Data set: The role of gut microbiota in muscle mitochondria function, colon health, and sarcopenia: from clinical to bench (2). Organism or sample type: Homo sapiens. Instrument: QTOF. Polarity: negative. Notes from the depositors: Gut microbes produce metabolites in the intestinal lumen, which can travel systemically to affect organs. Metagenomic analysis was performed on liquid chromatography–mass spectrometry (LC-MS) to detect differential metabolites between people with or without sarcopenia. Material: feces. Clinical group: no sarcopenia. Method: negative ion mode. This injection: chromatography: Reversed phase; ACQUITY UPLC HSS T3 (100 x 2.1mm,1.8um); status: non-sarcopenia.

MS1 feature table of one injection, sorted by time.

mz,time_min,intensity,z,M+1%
103.921,3.73,4.9e2,-,-
649.363,3.73,4.5e2,-,-
119.037,3.73,3.8e2,-,-
311.114,3.74,7.1e2,-,-
287.186,3.74,6.1e2,-,-
258.819,3.75,3.3e2,-,-
157.087,3.76,9.8e2,-,-
213.113,3.76,4.5e2,-,-
111.082,3.77,5.2e2,-,-
220.846,3.77,4.3e2,-,-
181.838,3.77,2.9e2,-,-
254.949,3.77,2.7e2,-,-
197.903,3.78,4.5e2,-,-
470.123,3.79,5.7e2,-,-
525.200,3.79,5.5e2,-,-
733.385,3.79,4.5e2,-,-
243.124,3.79,3.9e2,-,-
1036.992,3.79,2.8e2,-,-
300.090,3.80,4.5e2,-,-
244.064,3.80,3.6e2,-,-
493.243,3.80,7.3e2,-,-
165.913,3.80,4.7e2,-,-
166.866,3.80,4.4e2,-,-
677.266,3.80,4.4e2,-,-
119.947,3.80,4.0e2,-,-
201.025,3.80,3.2e2,-,-
245.896,3.80,3.1e2,-,-
225.113,3.81,6.1e2,-,-
145.863,3.82,3.6e2,-,-
184.883,3.83,3.1e2,-,-
233.085,3.85,7.4e2,-,-
485.275,3.85,5.5e2,-,-
462.006,3.86,1.1e3,-,-
464.003,3.86,1.0e3,-,-
399.132,3.86,1.0e3,-,-
386.141,3.86,1.0e3,-,-
390.053,3.86,9.8e2,-,-
323.147,3.86,6.7e2,-,-
421.114,3.86,6.5e2,-,-
361.222,3.86,5.2e2,-,-
430.025,3.86,4.3e2,-,-
247.055,3.86,3.6e2,-,-
556.238,3.86,3.2e2,-,-
983.991,3.86,3.1e2,-,-
333.946,3.87,1.2e3,-,-
245.058,3.87,1.0e3,-,-
373.917,3.87,7.4e2,-,-
165.092,3.87,7.0e2,-,-
335.943,3.87,6.9e2,-,-
191.071,3.87,5.2e2,-,-
329.030,3.87,5.1e2,-,-
402.107,3.87,4.7e2,-,-
359.122,3.87,4.7e2,-,-
297.970,3.87,4.6e2,-,-
307.050,3.87,4.5e2,-,-
294.058,3.87,3.4e2,-,-
777.411,3.87,2.9e2,-,-
123.082,3.88,7.0e2,-,-
267.041,3.88,5.7e2,-,-
248.092,3.89,4.6e2,-,-
712.239,3.89,3.5e2,-,-
650.248,3.89,3.5e2,-,-
198.907,3.89,3.4e2,-,-
201.025,3.89,2.7e2,-,-
677.266,3.90,9.8e2,1,40
309.134,3.90,9.3e2,-,-
233.092,3.90,7.0e2,-,-
615.278,3.90,6.7e2,-,-
299.149,3.90,5.5e2,-,-
217.107,3.90,9.0e2,-,-
614.271,3.90,6.4e2,-,-
215.129,3.90,5.3e2,-,-
167.035,3.91,1.1e3,-,-
157.051,3.91,9.2e2,-,-
151.077,3.91,6.7e2,-,-
185.082,3.91,5.9e2,-,-
285.171,3.91,5.0e2,-,-
247.082,3.91,4.9e2,-,-
345.134,3.91,4.6e2,-,-
200.129,3.91,4.5e2,-,-
101.061,3.91,3.1e2,-,-
217.850,3.92,3.7e2,-,-
465.150,3.93,6.7e2,-,-
343.082,3.93,5.4e2,-,-
327.893,3.93,5.2e2,-,-
129.057,3.93,3.3e2,-,-
307.118,3.93,3.0e2,-,-
121.066,3.94,1.1e3,-,-
325.897,3.94,6.1e2,-,-
166.866,3.94,4.1e2,-,-
287.055,3.94,3.2e2,-,-
258.818,3.94,2.7e2,-,-
431.048,3.95,5.2e2,-,-
438.132,3.95,4.2e2,-,-
821.435,3.95,3.6e2,-,-
113.989,3.95,3.5e2,-,-
981.016,3.95,3.9e2,-,-
229.997,3.96,6.3e2,-,-
243.124,3.96,2.8e2,-,-
415.201,3.97,8.3e2,-,-
248.092,3.98,1.0e3,-,-
187.007,3.98,5.6e2,-,-
201.113,3.98,4.2e2,-,-
359.137,4.00,6.7e2,-,-
136.077,4.00,5.6e2,-,-
298.947,4.00,5.1e2,-,-
376.923,4.00,4.5e2,-,-
256.822,4.00,2.8e2,-,-
505.316,4.00,2.7e2,-,-
238.074,4.00,7.8e2,-,-
241.049,4.00,6.8e2,-,-
276.020,4.00,5.3e2,-,-
111.075,4.00,5.1e2,-,-
320.907,4.00,5.0e2,-,-
317.034,4.00,4.2e2,-,-
180.831,4.00,2.5e2,-,-
214.030,4.01,5.3e2,-,-
314.060,4.01,5.2e2,-,-
217.851,4.01,3.7e2,-,-
203.129,4.01,3.5e2,-,-
300.943,4.01,3.3e2,-,-
367.076,4.02,8.5e2,-,-
453.967,4.02,5.9e2,-,-
187.098,4.02,3.3e2,-,-
308.150,4.03,5.8e2,-,-
489.943,4.03,4.8e2,-,-
393.893,4.03,3.7e2,-,-
491.941,4.03,3.3e2,-,-
306.134,4.03,2.7e2,-,-
514.892,4.03,2.3e2,-,-
374.087,4.04,4.2e2,-,-
261.161,4.05,5.8e2,-,-
113.989,4.05,3.1e2,-,-
243.124,4.05,2.6e2,-,-
236.056,4.06,1.2e3,-,-
263.058,4.06,9.1e2,-,-
347.102,4.06,5.3e2,-,-
234.041,4.06,5.1e2,-,-
131.038,4.06,4.3e2,-,-
365.029,4.06,3.5e2,-,-
423.118,4.07,1.2e3,-,-
407.124,4.07,1.2e3,-,-
142.066,4.07,1.1e3,-,-
289.043,4.07,1.1e3,-,-
421.103,4.07,1.0e3,-,-
132.046,4.07,9.5e2,-,-
324.015,4.07,7.9e2,-,-
405.108,4.07,7.5e2,-,-
190.051,4.07,6.4e2,-,-
437.097,4.07,6.4e2,-,-
431.120,4.07,5.5e2,-,-
346.972,4.07,5.5e2,-,-
363.098,4.07,5.2e2,-,-
439.114,4.07,4.6e2,-,-
366.904,4.07,4.5e2,-,-
328.042,4.07,3.9e2,-,-
265.046,4.08,1.0e3,-,-
262.025,4.08,6.7e2,-,-
286.069,4.08,5.7e2,-,-
485.274,4.08,5.1e2,-,-
187.098,4.08,3.2e2,-,-
218.045,4.09,7.2e2,-,-
335.161,4.09,6.9e2,-,-
191.046,4.09,5.4e2,-,-
195.066,4.09,4.4e2,-,-
193.050,4.10,8.4e2,-,-
398.123,4.10,3.8e2,-,-
400.139,4.12,1.2e3,1,25
259.049,4.12,4.7e2,-,-
183.064,4.12,4.3e2,-,-
158.847,4.12,3.8e2,-,-
403.158,4.13,3.4e2,-,-
258.818,4.13,3.2e2,-,-
387.107,4.14,4.6e2,-,-
465.150,4.15,5.0e2,-,-
199.098,4.15,3.6e2,-,-
609.181,4.15,1.1e3,-,-
327.087,4.15,6.1e2,-,-
645.158,4.15,5.6e2,-,-
672.175,4.15,4.7e2,-,-
491.227,4.16,5.3e2,-,-
170.884,4.16,5.2e2,-,-
343.082,4.16,3.6e2,-,-
438.131,4.16,3.6e2,-,-
289.165,4.17,4.0e2,-,-
177.845,4.18,5.2e2,-,-
217.850,4.18,4.0e2,-,-
245.895,4.18,3.4e2,-,-
168.887,4.19,5.1e2,-,-
195.029,4.19,3.7e2,-,-
403.102,4.19,3.6e2,-,-
609.327,4.19,3.4e2,-,-
363.941,4.19,2.9e2,-,-
305.151,4.19,2.4e2,-,-
201.889,4.19,4.8e2,-,-
257.139,4.19,3.1e2,-,-
203.886,4.19,3.0e2,-,-
299.129,4.20,6.5e2,-,-
265.108,4.20,4.3e2,-,-
359.148,4.20,3.3e2,-,-
339.117,4.22,5.3e2,-,-
213.113,4.22,4.6e2,-,-
461.985,4.22,4.4e2,-,-
463.982,4.22,4.0e2,-,-
361.164,4.23,7.9e2,-,-
363.180,4.23,7.7e2,-,-
392.098,4.23,5.8e2,-,-
145.862,4.23,4.0e2,-,-
119.947,4.23,3.5e2,-,-
329.102,4.24,6.3e2,-,-
345.100,4.24,5.0e2,-,-
577.133,4.24,3.9e2,-,-
428.134,4.24,3.7e2,-,-
570.251,4.25,5.8e2,-,-
543.233,4.25,4.3e2,-,-
115.041,4.25,2.9e2,-,-
307.166,4.26,1.1e3,-,-
1036.993,4.26,3.1e2,-,-
259.049,4.27,1.0e3,-,-
199.098,4.27,5.2e2,-,-
262.025,4.27,5.1e2,-,-
271.192,4.28,1.1e3,-,-
378.119,4.28,1.0e3,-,-
183.064,4.28,6.9e2,-,-
351.100,4.29,4.3e2,-,-
273.043,4.29,5.2e2,-,-
119.037,4.29,3.4e2,-,-
254.948,4.30,2.8e2,-,-
635.306,4.31,7.3e2,1,41
367.894,4.32,3.5e2,-,-
164.065,4.33,8.4e2,-,-
293.102,4.33,4.9e2,-,-
983.989,4.33,3.3e2,-,-
243.124,4.34,7.5e2,-,-
120.075,4.34,5.5e2,-,-
403.102,4.34,3.8e2,-,-
203.886,4.34,2.7e2,-,-
194.956,4.34,2.4e2,-,-
210.950,4.35,3.0e2,-,-
258.819,4.35,2.9e2,-,-
189.858,4.36,5.2e2,-,-
198.907,4.36,3.7e2,-,-
165.913,4.37,4.3e2,-,-
173.118,4.38,3.2e2,-,-
637.322,4.39,1.1e3,1,43
414.240,4.39,3.0e2,-,-
248.979,4.40,6.9e2,-,-
439.830,4.40,6.5e2,-,-
319.978,4.40,4.3e2,-,-
249.113,4.40,4.0e2,-,-
292.960,4.40,3.9e2,-,-
341.985,4.40,3.5e2,-,-
331.082,4.40,3.2e2,-,-
343.212,4.41,7.5e2,-,-
311.961,4.41,7.0e2,-,-
232.984,4.41,5.9e2,-,-
441.828,4.41,5.6e2,-,-
233.139,4.41,3.2e2,-,-
323.975,4.42,5.8e2,-,-
209.080,4.42,5.0e2,-,-
273.170,4.42,5.0e2,-,-
347.939,4.42,4.7e2,-,-
981.016,4.42,3.7e2,-,-
546.253,4.43,8.5e2,-,-
257.166,4.43,4.0e2,-,-
373.152,4.44,1.0e3,-,-
481.279,4.44,8.6e2,-,-
136.077,4.44,7.6e2,-,-
285.113,4.44,6.6e2,-,-
359.076,4.44,5.2e2,-,-
375.151,4.44,4.6e2,-,-
134.894,4.44,3.0e2,-,-
173.082,4.44,2.9e2,-,-
414.188,4.45,6.2e2,-,-
281.103,4.45,5.0e2,-,-
351.191,4.46,1.0e3,-,-
531.234,4.46,8.7e2,1,41
387.168,4.46,5.2e2,-,-
580.235,4.46,4.9e2,-,-
517.240,4.46,4.7e2,-,-
481.243,4.48,1.0e3,-,-
146.058,4.48,5.0e2,-,-
319.165,4.48,3.3e2,-,-
392.098,4.49,1.0e3,-,-
220.115,4.49,8.8e2,-,-
381.190,4.49,4.7e2,-,-
213.113,4.49,4.1e2,-,-
243.898,4.49,5.5e2,-,-
166.866,4.49,4.9e2,-,-
193.816,4.49,4.5e2,-,-
159.071,4.49,4.1e2,-,-
201.802,4.50,8.2e2,-,-
609.327,4.50,7.0e2,1,56
103.920,4.50,3.4e2,-,-
199.098,4.50,3.0e2,-,-
144.045,4.51,7.9e2,-,-
312.145,4.51,7.7e2,-,-
285.964,4.51,4.5e2,-,-
1036.992,4.51,2.9e2,-,-
477.248,4.52,8.8e2,-,-
514.892,4.52,2.7e2,-,-
420.143,4.53,6.7e2,-,-
136.077,4.53,5.6e2,-,-
119.948,4.53,3.3e2,-,-
201.025,4.53,3.3e2,-,-
530.259,4.54,6.7e2,-,-
173.013,4.54,3.1e2,-,-
225.927,4.54,1.2e3,-,-
482.029,4.54,6.7e2,-,-
480.032,4.54,5.5e2,-,-
355.167,4.54,5.4e2,-,-
283.967,4.54,5.0e2,-,-
503.240,4.54,4.0e2,-,-
241.107,4.55,2.9e2,-,-
113.989,4.56,3.4e2,-,-
389.123,4.57,1.2e3,-,-
293.102,4.57,8.3e2,-,-
345.135,4.57,4.4e2,-,-
210.949,4.57,3.6e2,-,-
223.841,4.58,7.1e2,-,-
201.835,4.59,9.1e2,-,-
349.176,4.59,8.5e2,-,-
575.118,4.59,3.2e2,-,-
139.112,4.59,3.1e2,-,-
277.920,4.59,7.0e2,-,-
279.917,4.59,4.3e2,-,-
293.034,4.60,1.2e3,-,-
296.008,4.60,9.6e2,-,-
384.177,4.60,9.5e2,-,-
193.004,4.60,8.8e2,-,-
355.897,4.60,6.8e2,-,-
382.067,4.60,6.1e2,-,-
299.880,4.60,5.4e2,-,-
335.161,4.60,3.2e2,-,-
369.065,4.61,1.1e3,-,-
457.233,4.61,9.9e2,1,36
254.994,4.61,7.1e2,-,-
372.039,4.61,7.0e2,-,-
298.983,4.61,5.3e2,-,-
330.981,4.61,4.4e2,-,-
345.020,4.61,4.3e2,-,-
271.964,4.61,4.3e2,-,-
259.181,4.61,4.2e2,-,-
983.989,4.61,3.7e2,-,-
357.894,4.61,3.6e2,-,-
119.037,4.61,2.8e2,-,-
339.181,4.63,7.3e2,-,-
268.990,4.63,4.4e2,-,-
258.819,4.63,4.4e2,-,-
222.832,4.64,4.2e2,-,-
299.055,4.64,3.5e2,-,-
514.891,4.64,3.2e2,-,-
420.143,4.64,5.7e2,-,-
265.108,4.64,5.7e2,-,-
253.828,4.64,3.2e2,-,-
345.228,4.64,2.9e2,-,-
197.903,4.65,4.7e2,-,-
119.947,4.65,3.2e2,-,-
189.957,4.65,2.8e2,-,-
263.092,4.66,6.7e2,-,-
170.885,4.66,4.8e2,-,-
387.164,4.66,3.6e2,-,-
130.066,4.67,9.0e2,-,-
386.161,4.67,7.9e2,-,-
565.231,4.67,5.5e2,-,-
256.822,4.67,4.6e2,-,-
198.907,4.67,3.7e2,-,-
467.264,4.67,3.2e2,-,-
203.832,4.68,5.4e2,-,-
174.056,4.68,4.2e2,-,-
533.311,4.68,3.5e2,-,-
173.013,4.68,3.5e2,-,-
449.155,4.68,3.0e2,-,-
117.929,4.69,2.8e2,-,-
297.097,4.69,8.9e2,-,-
249.978,4.69,3.7e2,-,-
201.113,4.69,3.6e2,-,-
653.289,4.71,3.2e2,-,-
651.290,4.72,8.9e2,-,-
667.257,4.72,3.1e2,-,-
694.275,4.73,1.1e3,1,32
615.314,4.73,1.1e3,1,36
654.310,4.73,6.5e2,-,-
693.259,4.73,5.9e2,-,-
627.338,4.73,5.4e2,-,-
609.327,4.73,4.8e2,-,-
736.238,4.74,4.5e2,-,-
317.150,4.74,8.1e2,-,-
155.108,4.74,7.0e2,-,-
729.248,4.74,3.1e2,-,-
713.281,4.75,9.5e2,1,45
315.123,4.76,8.7e2,-,-
378.118,4.76,6.9e2,-,-
465.248,4.76,6.1e2,-,-
528.244,4.76,5.7e2,-,-
349.165,4.76,4.7e2,-,-
187.861,4.76,3.7e2,-,-
113.989,4.76,2.8e2,-,-
686.338,4.77,8.1e2,1,45
721.311,4.77,4.4e2,-,-
